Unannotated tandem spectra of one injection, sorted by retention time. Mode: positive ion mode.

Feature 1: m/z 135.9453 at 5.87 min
m/e: 73.065,89.060,72.937,74.953,74.068,56.942,55.935,90.948,117.091,107.049,118.032,91.054,89.940,118.942
intensity: 1.00,0.22,0.10,0.09,0.09,0.07,0.06,0.05,0.04,0.04,0.04,0.02,0.02,0.02

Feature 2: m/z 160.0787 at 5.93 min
m/e: 113.964,118.032,97.969,75.026,72.937,92.053,141.959,133.065,56.942,127.979,136.042,55.935,128.951,74.042
intensity: 1.00,0.28,0.19,0.18,0.16,0.13,0.12,0.10,0.07,0.06,0.05,0.04,0.04,0.03

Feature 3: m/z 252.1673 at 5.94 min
m/e: 120.057,149.023,59.049,121.060,152.047,194.941,101.059,91.936,164.078,103.913,244.067,94.950,249.905,82.884
intensity: 1.00,0.82,0.15,0.15,0.14,0.09,0.08,0.08,0.07,0.07,0.07,0.07,0.07,0.06

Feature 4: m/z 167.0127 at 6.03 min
m/e: 84.960,73.065,105.963,149.023,142.967,108.961,126.972,111.021,149.044,124.956,125.986,59.049,85.945,121.101
intensity: 1.00,0.15,0.14,0.08,0.07,0.07,0.07,0.07,0.07,0.06,0.05,0.05,0.04,0.04

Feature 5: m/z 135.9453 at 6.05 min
m/e: 73.065,89.060,74.068,118.032,72.937,74.953,56.942,92.053,75.026
intensity: 1.00,0.24,0.08,0.07,0.05,0.04,0.04,0.03,0.02

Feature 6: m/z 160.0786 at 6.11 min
m/e: 113.964,118.032,97.969,75.026,72.937,92.053,141.959,133.065,56.942,127.979,55.935,96.961,136.042,128.951
intensity: 1.00,0.24,0.23,0.17,0.16,0.13,0.11,0.11,0.07,0.06,0.05,0.04,0.04,0.04

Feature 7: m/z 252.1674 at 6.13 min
m/e: 120.057,149.023,163.075,59.049,105.033,121.060,152.047,150.028,101.059,69.974,147.944,52.048
intensity: 1.00,0.69,0.13,0.12,0.11,0.11,0.10,0.06,0.06,0.05,0.05,0.04

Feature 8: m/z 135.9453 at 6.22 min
m/e: 73.065,89.060,72.937,74.068,74.953,118.032,56.942,118.943,55.935,75.026,107.049
intensity: 1.00,0.22,0.10,0.08,0.07,0.06,0.04,0.03,0.03,0.03,0.02

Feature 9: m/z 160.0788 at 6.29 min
m/e: 113.964,118.032,97.969,75.026,92.052,72.937,133.065,141.958,56.942,127.979,74.042,136.043,96.961,55.935
intensity: 1.00,0.33,0.25,0.21,0.19,0.15,0.11,0.10,0.07,0.07,0.05,0.05,0.04,0.04

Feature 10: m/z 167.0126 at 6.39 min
m/e: 84.960,73.065,105.963,149.023,142.967,149.045,124.956,111.021,125.986,126.972,59.049,108.961,125.964,85.945
intensity: 1.00,0.14,0.11,0.07,0.07,0.06,0.05,0.05,0.05,0.05,0.04,0.04,0.03,0.03

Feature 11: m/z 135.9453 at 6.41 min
m/e: 73.065,89.060,118.032,74.068,75.026,74.953,72.937,92.053,117.091,56.943
intensity: 1.00,0.26,0.09,0.08,0.05,0.05,0.05,0.04,0.03,0.03

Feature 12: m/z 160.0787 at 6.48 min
m/e: 113.964,118.032,75.026,97.969,92.052,72.937,141.958,133.065,56.942,136.042,74.042,127.979,128.950,55.934
intensity: 1.00,0.35,0.25,0.23,0.20,0.15,0.13,0.11,0.07,0.05,0.05,0.05,0.04,0.03

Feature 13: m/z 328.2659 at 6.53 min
m/e: 98.984,75.026,117.073,286.220,246.861,93.037,76.969,112.872,128.076,221.090,205.002,50.047
intensity: 1.00,0.91,0.18,0.14,0.07,0.06,0.04,0.04,0.04,0.04,0.04,0.03

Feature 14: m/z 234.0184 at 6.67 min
m/e: 217.107,173.081,155.070,111.044,199.096,99.960,100.112,194.940,189.021,145.966,175.976,163.005,83.049,131.951
intensity: 1.00,0.60,0.39,0.21,0.09,0.06,0.06,0.05,0.05,0.03,0.03,0.03,0.03,0.03

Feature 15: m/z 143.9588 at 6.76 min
m/e: 84.960,104.009,122.019,103.956,97.101,85.945,55.054,126.972,83.085,69.070,108.961,121.966,67.935,102.013
intensity: 1.00,0.13,0.10,0.09,0.07,0.05,0.05,0.04,0.04,0.04,0.03,0.03,0.03,0.03

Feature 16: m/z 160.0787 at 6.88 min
m/e: 113.964,118.032,75.026,92.052,97.969,133.065,72.937,141.959,136.042,56.942,74.042,127.979,128.950,96.961
intensity: 1.00,0.51,0.34,0.28,0.27,0.14,0.14,0.12,0.08,0.08,0.07,0.06,0.05,0.05

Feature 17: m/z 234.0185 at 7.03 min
m/e: 217.107,173.081,155.070,111.044,189.021,100.112,199.097,194.941,99.961,163.005,83.049,101.059,175.976,207.031
intensity: 1.00,0.56,0.40,0.22,0.11,0.08,0.07,0.07,0.05,0.05,0.05,0.05,0.03,0.03

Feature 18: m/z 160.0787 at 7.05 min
m/e: 113.964,118.032,75.026,92.052,97.969,72.937,141.958,133.065,136.042,56.942,74.042,127.979,128.950,55.935
intensity: 1.00,0.58,0.37,0.29,0.24,0.16,0.14,0.14,0.09,0.08,0.07,0.06,0.05,0.04

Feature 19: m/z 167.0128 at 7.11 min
m/e: 84.960,73.065,105.963,142.967,149.023,124.956,126.972,125.986,111.020,149.045,108.961,59.049,107.086,103.956
intensity: 1.00,0.12,0.11,0.07,0.07,0.06,0.06,0.05,0.05,0.04,0.04,0.04,0.03,0.03

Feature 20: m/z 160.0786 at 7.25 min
m/e: 113.964,118.032,75.026,92.052,97.969,133.065,72.937,136.042,74.042,141.959,128.950,56.942,96.961,117.071
intensity: 1.00,0.96,0.66,0.51,0.25,0.18,0.15,0.14,0.12,0.11,0.08,0.08,0.06,0.06

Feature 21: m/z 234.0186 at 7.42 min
m/e: 217.107,173.081,155.070,111.044,199.096,100.112,189.021,194.941,163.005,83.049,218.110,101.060,72.937,207.031
intensity: 1.00,0.53,0.39,0.23,0.09,0.09,0.08,0.06,0.05,0.05,0.03,0.03,0.02,0.02

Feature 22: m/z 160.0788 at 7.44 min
m/e: 113.964,118.032,75.026,92.053,97.969,133.065,136.042,72.937,141.958,74.042,56.942,96.961,127.980,55.934
intensity: 1.00,0.93,0.58,0.51,0.20,0.18,0.15,0.13,0.12,0.12,0.08,0.06,0.06,0.05

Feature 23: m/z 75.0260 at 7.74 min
m/e: 75.026,56.965
intensity: 1.00,0.79

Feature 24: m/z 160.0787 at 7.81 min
m/e: 118.032,113.964,75.026,92.052,97.969,136.042,72.937,74.042,133.065,141.959,93.036,56.942,117.071,55.935
intensity: 1.00,0.75,0.71,0.51,0.20,0.16,0.15,0.13,0.13,0.08,0.06,0.06,0.05,0.05

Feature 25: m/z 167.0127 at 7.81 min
m/e: 84.960,149.023,73.065,105.963,142.966,125.986,126.972,124.956,59.049,111.020,108.962,125.964,107.086,85.945
intensity: 1.00,0.14,0.11,0.05,0.05,0.05,0.05,0.04,0.04,0.04,0.03,0.03,0.02,0.02

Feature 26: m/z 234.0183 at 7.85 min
m/e: 217.107,173.081,155.070,111.044,189.020,199.097,100.112,99.961,117.971,83.049,218.111,101.060,163.005,131.951
intensity: 1.00,0.56,0.36,0.23,0.09,0.08,0.07,0.05,0.05,0.03,0.03,0.03,0.03,0.03

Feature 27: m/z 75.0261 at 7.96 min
m/e: 75.026,56.965,58.065
intensity: 1.00,0.55,0.41

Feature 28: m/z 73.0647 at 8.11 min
m/e: 73.065,60.419
intensity: 1.00,0.12

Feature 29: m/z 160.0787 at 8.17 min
m/e: 118.032,113.963,75.026,92.052,136.042,97.969,133.064,72.937,74.042,141.958,56.942,117.071,93.036,128.950
intensity: 1.00,0.82,0.69,0.50,0.23,0.18,0.15,0.15,0.14,0.10,0.07,0.05,0.05,0.04

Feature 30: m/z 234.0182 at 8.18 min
m/e: 217.107,173.081,155.070,111.044,199.096,189.021,83.049,100.112,117.971,207.031,218.110,101.059,175.976,144.995
intensity: 1.00,0.52,0.36,0.18,0.09,0.07,0.06,0.06,0.03,0.03,0.03,0.03,0.03,0.02

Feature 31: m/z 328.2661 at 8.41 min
m/e: 98.984,75.026,117.073,246.863,286.220,217.904,191.119,153.135,213.050,79.994,51.012
intensity: 1.00,0.71,0.15,0.08,0.06,0.04,0.03,0.03,0.03,0.03,0.02

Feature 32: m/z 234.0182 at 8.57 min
m/e: 217.107,173.081,155.070,111.044,199.097,100.112,189.021,83.049,218.111,101.059,207.032,72.937,117.971
intensity: 1.00,0.53,0.38,0.22,0.08,0.07,0.07,0.07,0.06,0.04,0.02,0.02,0.02

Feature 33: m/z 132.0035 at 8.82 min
m/e: 115.964,117.959,88.004,78.999,72.937,113.964,89.002,79.997,73.065,75.026,98.961,83.997,87.044,91.054
intensity: 1.00,0.50,0.45,0.40,0.33,0.28,0.22,0.20,0.16,0.13,0.11,0.07,0.06,0.03

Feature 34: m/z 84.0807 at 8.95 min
m/e: 84.081,56.050
intensity: 1.00,0.26

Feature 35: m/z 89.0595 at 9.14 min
m/e: 72.044,70.065,61.028,72.081
intensity: 1.00,0.75,0.25,0.23

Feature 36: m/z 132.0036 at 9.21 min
m/e: 115.964,117.959,88.004,78.999,89.002,79.997,113.964,72.937,75.026,98.961,73.065,83.997,87.044,95.012
intensity: 1.00,0.47,0.42,0.39,0.26,0.21,0.19,0.19,0.11,0.11,0.09,0.08,0.06,0.05

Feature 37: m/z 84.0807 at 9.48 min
m/e: 84.080,56.050
intensity: 1.00,0.28

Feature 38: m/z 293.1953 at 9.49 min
m/e: 157.049,115.039,129.018,101.060,111.008,139.002,133.049,174.867
intensity: 1.00,0.31,0.17,0.09,0.03,0.03,0.03,0.02

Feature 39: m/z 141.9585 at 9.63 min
m/e: 70.013,61.007,79.018,56.965,77.020,86.026,95.085,60.044,88.023,83.085,100.956
intensity: 1.00,0.82,0.39,0.08,0.06,0.04,0.04,0.04,0.03,0.03,0.03

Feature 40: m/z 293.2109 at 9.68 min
m/e: 157.049,115.039,129.018,111.008,138.074,133.050,185.042,115.886,180.141
intensity: 1.00,0.25,0.20,0.04,0.03,0.03,0.02,0.02,0.02

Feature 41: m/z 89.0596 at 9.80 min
m/e: 72.044,70.065,72.081
intensity: 1.00,0.89,0.44

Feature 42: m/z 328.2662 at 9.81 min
m/e: 98.984,75.026,286.219,117.073,93.037,51.025
intensity: 1.00,0.82,0.14,0.07,0.03,0.02

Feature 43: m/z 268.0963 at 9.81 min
m/e: 268.096,98.984,195.101,205.763,183.148,177.091,143.066,59.049,63.019
intensity: 1.00,0.23,0.17,0.04,0.04,0.04,0.04,0.03,0.03

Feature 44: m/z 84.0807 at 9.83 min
m/e: 84.080,56.050
intensity: 1.00,0.39

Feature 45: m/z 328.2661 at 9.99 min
m/e: 75.026,98.984,286.220,117.073,93.036,304.230,89.041,242.232
intensity: 1.00,0.44,0.17,0.13,0.07,0.07,0.03,0.02

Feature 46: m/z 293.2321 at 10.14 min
m/e: 157.049,115.039,129.018,101.059,133.049,59.049,95.086,139.002,111.008,211.149
intensity: 1.00,0.24,0.17,0.04,0.03,0.03,0.02,0.02,0.02,0.02

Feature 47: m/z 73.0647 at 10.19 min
m/e: 73.065,58.424
intensity: 1.00,0.12

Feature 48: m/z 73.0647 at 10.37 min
m/e: 73.065,64.322
intensity: 1.00,0.17

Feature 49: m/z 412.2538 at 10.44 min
m/e: 163.075,149.060,244.069,164.078,123.044,245.072,100.112,150.063,273.102,308.830,243.066,278.183,287.118,167.046
intensity: 1.00,0.57,0.21,0.10,0.09,0.07,0.07,0.07,0.06,0.06,0.05,0.05,0.05,0.04

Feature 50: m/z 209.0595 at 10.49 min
m/e: 209.060,84.960,168.078,59.049,194.094,177.054,125.987,117.959,125.096,113.963,101.965,57.070,79.099
intensity: 1.00,0.50,0.28,0.15,0.04,0.03,0.03,0.03,0.03,0.03,0.02,0.02,0.02

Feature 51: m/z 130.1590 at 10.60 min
m/e: 113.964,112.967,77.999,87.004,127.979,72.937,111.968,130.159,89.060,68.993,82.996,114.965
intensity: 1.00,0.14,0.13,0.09,0.09,0.06,0.05,0.05,0.04,0.03,0.03,0.02

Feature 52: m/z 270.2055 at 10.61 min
m/e: 229.086,207.174,230.211,137.060,107.085,230.089,189.164,113.023,57.070,229.108,207.032,133.101,105.070,110.126
intensity: 1.00,0.19,0.16,0.14,0.12,0.06,0.06,0.04,0.04,0.04,0.03,0.03,0.03,0.03

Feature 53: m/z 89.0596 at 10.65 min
m/e: 72.044,70.065,72.081
intensity: 1.00,0.70,0.29

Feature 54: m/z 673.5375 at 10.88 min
m/e: 75.026,117.073,286.217,304.230,93.036,328.265,89.042,565.873,604.175,576.841,136.860,97.972
intensity: 1.00,0.33,0.21,0.11,0.05,0.05,0.04,0.03,0.03,0.03,0.02,0.02

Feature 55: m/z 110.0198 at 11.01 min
m/e: 77.999,72.937,87.004,88.004,82.996,90.948,78.999,68.993,97.969,83.113
intensity: 1.00,0.58,0.54,0.40,0.20,0.20,0.18,0.16,0.11,0.07

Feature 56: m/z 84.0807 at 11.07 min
m/e: 84.081,56.050
intensity: 1.00,0.22

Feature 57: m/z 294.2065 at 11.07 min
m/e: 157.049,221.117,115.039,129.018,171.138,161.096,203.107,165.054,133.049,158.052,95.085,111.008,123.044,57.070
intensity: 1.00,0.32,0.25,0.20,0.15,0.11,0.11,0.09,0.05,0.04,0.03,0.03,0.03,0.02

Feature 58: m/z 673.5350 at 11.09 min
m/e: 75.026,117.073,286.219,304.229,328.265,93.037,89.041
intensity: 1.00,0.32,0.23,0.11,0.11,0.05,0.02

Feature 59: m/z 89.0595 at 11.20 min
m/e: 72.044,70.065,89.060,78.965,72.081
intensity: 1.00,0.38,0.20,0.16,0.14

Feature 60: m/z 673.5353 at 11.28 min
m/e: 75.026,117.073,286.219,328.265,304.229,93.036
intensity: 1.00,0.33,0.20,0.12,0.09,0.07

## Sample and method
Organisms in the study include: Aspergillaceae sp., Meruliaceae sp.
Acquired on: Q Exactive Plus
Material: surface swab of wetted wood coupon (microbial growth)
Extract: ethanol swab extract
Method: reverse phase LC-MS/MS, Q Exactive Plus
Title: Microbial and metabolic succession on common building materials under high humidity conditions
